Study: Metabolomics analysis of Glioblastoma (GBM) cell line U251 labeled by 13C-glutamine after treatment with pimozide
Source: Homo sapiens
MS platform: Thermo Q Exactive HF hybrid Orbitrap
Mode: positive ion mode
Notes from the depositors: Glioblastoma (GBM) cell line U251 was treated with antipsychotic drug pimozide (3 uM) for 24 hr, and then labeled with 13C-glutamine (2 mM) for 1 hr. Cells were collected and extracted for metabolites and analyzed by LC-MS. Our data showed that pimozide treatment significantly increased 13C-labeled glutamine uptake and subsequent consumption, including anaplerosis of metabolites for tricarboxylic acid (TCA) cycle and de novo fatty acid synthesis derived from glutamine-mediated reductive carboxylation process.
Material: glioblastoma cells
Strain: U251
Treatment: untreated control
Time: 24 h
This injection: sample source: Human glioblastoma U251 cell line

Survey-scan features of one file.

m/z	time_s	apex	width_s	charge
148.023	270	1.1e6	7	-
205.126	270	1.6e5	3	-
86.096	271	1.2e6	17	-
794.599	271	1.6e5	1	-
214.987	272	2.8e5	25	-
403.194	272	2.3e5	31	-
130.050	272	1.8e5	18	-
385.183	272	1.7e5	28	-
285.130	272	2.4e5	13	-
435.161	272	1.8e5	12	-
304.175	273	1.9e5	19	-
345.151	274	3.7e5	37	-
808.580	274	3.6e5	5	1
810.594	274	2.2e5	4	-
88.112	274	1.1e6	19	1
287.088	274	1.7e5	28	-
784.579	275	5.2e5	4	1
756.548	275	4.7e5	4	1
780.547	275	1.9e5	4	-
782.564	276	4.5e5	4	1
718.574	276	1.7e5	2	-
378.211	276	1.5e5	15	-
746.567	276	1.6e5	1	-
528.301	276	1.5e5	16	-
759.567	276	1.1e6	3	-
220.081	276	2.1e5	6	-
484.274	276	1.9e5	15	-
772.578	276	1.7e5	3	-
124.087	276	6.5e5	23	-
156.065	277	1.9e5	4	-
247.166	277	1.9e5	13	-
730.535	277	1.1e6	3	1
410.237	277	2.8e5	24	1
746.558	277	2.8e5	2	1
324.201	277	2.7e5	35	-
398.238	277	2.5e5	15	-
728.519	277	2.4e5	4	1
366.211	277	2.4e5	21	-
361.125	277	2.3e5	37	-
428.248	277	2.3e5	18	1
754.531	277	2.1e5	3	1
472.274	277	1.9e5	16	1
502.286	277	1.8e5	11	-
348.200	277	1.8e5	37	-
345.129	277	1.5e5	28	-
117.102	277	1.6e5	22	-
734.562	278	7.2e5	3	1
704.518	278	5.0e5	3	-
203.048	278	1.9e5	3	-
120.102	278	1.7e5	15	-
706.533	279	6.3e5	3	1
488.269	279	4.3e5	9	1
509.198	279	2.2e5	5	-
705.521	279	2.1e5	3	-
283.115	279	1.7e5	30	-
493.228	279	2.6e5	5	-
168.063	279	4.3e5	5	-
111.044	279	2.3e5	7	-
146.081	279	3.9e5	7	-
505.228	279	1.6e5	6	-
128.070	280	4.0e5	7	-
246.152	280	2.3e5	4	1
343.172	280	1.5e5	16	-
271.115	280	3.0e5	25	-
678.502	280	1.7e5	3	1
357.151	280	2.0e5	36	-
305.097	281	1.9e5	12	-
551.269	282	1.5e5	8	-
576.322	283	2.5e5	2	1
625.302	283	2.4e5	3	-
583.235	283	2.0e5	1	-
546.313	283	1.9e5	4	1
558.310	283	1.6e5	7	-
520.295	283	1.4e5	2	-
125.071	283	7.7e5	11	1
567.261	283	5.4e5	1	1
676.449	283	1.8e5	1	1
579.261	283	2.6e5	1	1
492.322	283	1.7e5	1	-
179.106	283	1.6e5	15	-
574.305	283	8.4e5	2	-
620.346	283	3.1e5	2	1
426.233	283	3.0e5	18	-
500.269	283	3.0e5	8	-
396.222	283	1.8e5	16	1
588.322	283	1.7e5	2	-
408.222	283	1.6e5	16	-
586.302	283	1.5e5	2	-
132.065	283	3.1e5	3	-
125.060	283	2.3e5	8	-
90.055	283	1.8e5	3	-
632.347	284	2.8e5	2	1
650.436	284	2.3e5	1	1
444.243	284	1.9e5	2	1
692.364	284	1.7e5	2	-
694.382	284	6.1e5	1	1
706.383	284	4.2e5	1	1
650.356	284	4.0e5	1	1
641.296	284	3.8e5	1	1
699.337	284	2.6e5	2	1
594.332	284	2.3e5	1	1
662.358	284	1.8e5	2	-
708.401	284	1.6e5	1	-
653.293	284	1.6e5	2	-
456.243	284	1.5e5	2	1
97.065	284	9.3e5	10	-
648.341	284	8.4e5	1	1
575.281	284	6.3e5	1	1
204.105	284	4.9e5	11	1
111.080	284	4.8e5	21	-
101.059	284	4.0e5	8	-
95.085	284	3.2e5	15	-
164.037	284	2.9e5	1	-
171.101	284	2.3e5	18	-
109.065	284	2.3e5	17	-
155.106	284	2.2e5	18	-
121.101	284	1.8e5	17	-
250.128	284	1.8e5	1	-
773.371	284	1.7e5	1	1
220.063	284	1.6e5	1	-
215.127	284	1.5e5	14	-
127.075	284	1.5e5	9	-
766.399	284	1.4e5	1	-
115.075	284	5.4e5	6	-
99.044	284	5.2e5	7	-
352.195	284	4.5e5	24	-
768.418	284	4.4e5	1	1
592.313	284	4.0e5	1	1
278.159	284	3.8e5	24	-
183.101	284	3.7e5	104	-
113.059	284	3.4e5	9	-
141.091	284	3.3e5	15	-
139.075	284	3.1e5	14	-
724.393	284	2.9e5	1	1
131.070	284	2.8e5	5	-
780.418	284	2.7e5	1	1
518.280	284	2.3e5	2	1
157.086	284	2.2e5	8	-
206.048	284	2.1e5	1	-
165.091	284	1.9e5	7	-
342.263	284	1.9e5	1	-
400.217	284	1.8e5	1	-
782.434	284	1.5e5	1	-
710.377	284	7.9e5	1	1
153.091	284	2.5e5	29	-
715.331	284	2.1e5	1	1
722.376	284	4.2e5	1	1
340.195	284	4.0e5	17	1
208.046	284	3.5e5	2	-
137.096	284	2.2e5	17	-
842.453	284	2.0e5	1	-
123.080	284	9.9e5	133	-
784.413	284	2.9e5	1	1
572.333	284	1.8e5	1	-
364.196	284	1.8e5	17	-
796.412	284	1.6e5	1	-
474.253	285	1.8e5	1	1
550.352	285	1.6e5	1	-
414.233	285	4.2e5	16	-
190.089	285	1.0e6	2	1
205.064	285	7.2e5	3	1
524.339	285	1.6e5	1	-
703.571	285	8.1e5	2	1
701.556	285	4.8e5	2	1
675.539	285	3.7e5	1	1
436.354	286	1.7e5	1	-
136.062	286	7.9e5	2	1
331.204	286	4.3e5	2	1
176.074	286	1.8e5	3	-
434.338	286	1.7e5	2	1
280.175	286	1.5e5	17	-
61.040	286	7.6e5	3	-
63.673	287	1.8e5	1	-
338.217	287	1.5e5	17	-
262.237	287	1.5e5	4	-
246.169	287	2.2e5	5	-
431.189	287	1.6e5	2	-
359.167	287	1.6e5	3	-
194.048	288	1.7e5	2	-
98.984	288	1.5e5	1	-
344.058	288	2.0e5	12	-
433.204	288	1.8e5	5	-
489.230	288	1.6e5	4	-
484.194	288	1.5e5	1	-
508.375	288	2.7e5	2	-
432.280	288	2.5e5	6	-
417.209	288	2.0e5	3	-
86.096	288	8.1e5	19	-
90.055	288	6.0e5	1	-
219.194	288	3.0e5	2	-
124.076	288	2.8e5	3	-
480.344	288	2.9e5	2	-
221.046	288	2.8e5	1	-
483.192	288	8.6e5	2	-
149.023	288	3.4e5	5	-
98.024	288	3.2e5	1	-
493.147	288	3.0e5	1	-
327.145	288	2.6e5	7	-
419.189	289	3.0e5	5	-
278.172	289	5.4e5	2	-
344.226	289	2.9e5	56	-
388.253	289	2.3e5	88	-
477.230	289	2.0e5	7	-
459.219	289	1.9e5	3	-
484.195	289	1.8e5	1	-
550.387	289	2.7e5	2	-
300.201	289	2.1e5	24	-
493.225	289	1.5e5	2	-
174.112	289	3.1e5	3	-
304.167	289	2.5e5	1	-
260.149	289	1.8e5	75	-
466.264	289	1.5e5	21	-
139.050	290	3.0e5	6	-
264.082	290	1.5e5	2	-
172.133	290	3.3e5	163	-
250.093	290	6.2e5	2	-
121.039	290	2.5e5	6	-
544.339	290	1.9e5	2	1
510.391	291	2.8e5	2	1
558.316	291	2.8e5	2	1
508.376	291	2.4e5	2	1
300.289	292	8.1e5	2	1
176.074	292	3.9e5	5	-
530.287	292	2.5e5	2	-
482.359	292	3.3e5	2	1
282.119	292	2.0e5	3	-
494.326	292	2.4e5	2	1
302.305	293	1.7e5	2	-
298.273	293	2.0e5	2	1
254.102	293	3.2e5	2	1
144.065	294	2.1e5	3	-
384.168	294	1.8e5	4	-
232.154	295	5.8e5	9	-
158.081	295	2.3e5	2	-
147.076	296	2.0e5	2	-
129.066	296	1.6e5	3	-
246.126	297	2.4e5	8	-
191.048	297	1.6e5	2	-
200.091	298	6.3e5	2	1
240.084	298	3.8e5	2	-
218.102	299	1.6e5	3	-
206.102	299	1.5e5	3	-
219.142	301	2.7e5	12	1
530.323	301	1.7e5	2	1
152.107	301	2.6e5	6	-
135.066	302	7.9e5	4	-
502.292	303	2.8e5	3	1
482.324	303	2.7e5	3	1
130.050	303	3.5e5	5	-
415.191	303	1.5e5	18	-
480.309	303	2.6e5	2	1
377.144	304	1.6e5	3	1
240.101	306	1.5e5	4	-
320.206	307	1.7e5	59	-
120.065	308	1.5e5	4	-
162.076	308	4.7e5	3	-
355.062	308	1.0e6	2	1
350.216	308	1.7e5	57	-
162.058	308	8.5e5	4	1
152.093	309	2.5e5	24	-
227.127	309	1.7e5	76	-
336.201	309	4.2e5	52	1
348.200	309	1.8e5	27	-
394.242	309	1.5e5	27	1
132.077	309	4.1e5	58	-
185.164	309	4.0e5	21	-
292.175	309	3.1e5	27	-
274.164	309	1.6e5	58	-
131.070	309	1.5e5	22	-
290.159	309	3.2e5	27	-
166.072	309	3.1e5	2	-
322.185	309	2.3e5	25	1
385.127	309	1.6e5	8	-
107.967	309	2.3e5	4	-
169.086	309	4.9e5	133	-
118.122	310	2.8e5	12	-
334.185	310	2.3e5	49	-
366.211	310	2.2e5	28	-
338.217	310	1.9e5	58	-
181.122	310	1.7e5	58	-
294.190	310	1.5e5	12	-
354.211	310	3.1e5	26	1
280.175	310	2.4e5	13	1
306.190	310	2.3e5	59	-
133.060	310	6.2e5	2	-
109.101	310	2.4e5	59	-
115.050	310	2.1e5	2	-
304.175	310	1.9e5	57	-
155.042	311	2.9e5	2	-
316.284	311	1.6e5	4	-
96.044	311	4.6e5	3	-
126.066	311	4.2e5	2	-
267.097	311	2.1e5	4	-
155.085	312	1.6e5	5	-
269.136	313	2.2e5	26	-
270.108	316	1.2e6	3	-
197.000	316	5.9e5	59	-
122.096	317	1.0e6	69	-
192.069	317	4.1e5	5	-
174.058	317	3.6e5	4	-
137.065	317	2.0e5	4	-
206.129	317	4.3e5	13	-
173.984	318	4.8e5	59	-
241.203	318	2.9e5	3	2
302.195	320	1.7e5	5	-
526.315	320	1.8e5	3	-
524.300	321	2.1e5	3	1
189.073	323	4.5e5	3	-
168.065	324	2.5e5	3	-
186.076	324	4.6e5	3	-
146.117	325	2.1e5	27	-
192.159	325	1.8e5	9	-
206.084	325	1.1e6	5	1
263.096	325	9.6e5	5	1
220.081	325	2.2e5	12	-
124.087	325	8.4e5	22	1
199.180	325	1.9e5	7	-
152.093	325	1.8e5	28	-
298.114	326	3.1e5	3	-
267.107	326	3.0e5	3	-
262.164	326	4.7e5	13	-
164.056	326	1.8e5	3	-
166.072	327	8.9e5	3	1
242.063	327	1.5e5	11	-
314.091	327	2.0e5	3	-
174.132	328	3.1e5	5	-
267.145	329	9.5e5	4	1
88.112	330	6.6e5	23	-
247.166	330	2.5e5	15	-
160.133	333	4.7e5	25	-
137.059	333	3.2e5	3	-
150.038	334	2.5e5	6	-
664.115	334	8.2e5	21	1
345.129	334	2.1e5	29	-
333.062	334	2.5e5	18	-
131.016	335	1.6e5	6	-
332.561	335	8.6e5	23	-
246.123	335	6.1e5	4	1
100.112	335	3.7e5	5	-
287.089	336	3.1e5	29	1
144.081	337	6.1e5	3	1
161.107	337	1.7e5	3	-
373.124	338	1.5e5	24	-
133.076	339	5.3e5	3	1
255.120	340	2.5e5	29	-
297.130	340	1.6e5	29	-
191.084	340	1.1e6	4	1
197.078	340	1.6e5	29	-
316.113	341	6.9e5	3	1
329.156	342	5.5e5	37	1
403.194	342	2.8e5	30	-
419.192	342	1.5e5	29	-
271.115	342	6.2e5	29	1
285.130	342	3.6e5	29	-
269.135	342	2.9e5	29	-
283.115	342	2.8e5	29	-
357.151	342	2.4e5	28	-
385.183	342	2.3e5	31	-
359.167	342	2.2e5	29	-
345.151	342	4.9e5	29	-
327.141	342	2.1e5	29	-
267.120	342	2.2e5	20	-
197.053	342	1.8e5	6	-
369.187	342	1.5e5	37	-
341.156	343	2.5e5	31	-
343.172	343	1.9e5	30	-
210.110	343	1.7e5	29	-
313.162	343	1.9e5	37	-
299.089	343	1.8e5	24	-
415.193	343	1.5e5	27	-
269.088	343	7.5e5	3	-
139.050	343	2.2e5	14	-
291.069	343	1.1e6	3	1
307.043	343	6.6e5	3	1
148.060	343	4.7e5	7	-
190.071	344	1.1e6	4	-
172.060	344	2.0e5	5	-
311.146	344	2.2e5	30	-
248.149	344	4.3e5	6	-
146.980	344	2.6e5	60	-
199.180	344	2.5e5	3	-
130.050	344	8.6e5	5	-
144.982	345	5.5e5	60	-
228.026	345	2.8e5	4	-
74.096	345	5.1e5	61	-
211.069	345	9.7e5	5	1
361.125	346	2.5e5	25	-
158.117	346	8.6e5	6	-
120.102	346	2.2e5	40	-
227.042	347	2.3e5	5	-
158.154	347	8.5e5	3	-
410.214	347	2.5e5	5	-
473.256	347	1.7e5	3	-
189.087	347	7.0e5	7	-
355.149	347	1.5e5	2	-
160.108	348	6.3e5	4	-
102.046	348	2.3e5	2	-
119.073	348	1.9e5	2	-
132.052	348	2.4e5	2	-
121.078	348	3.1e5	3	-
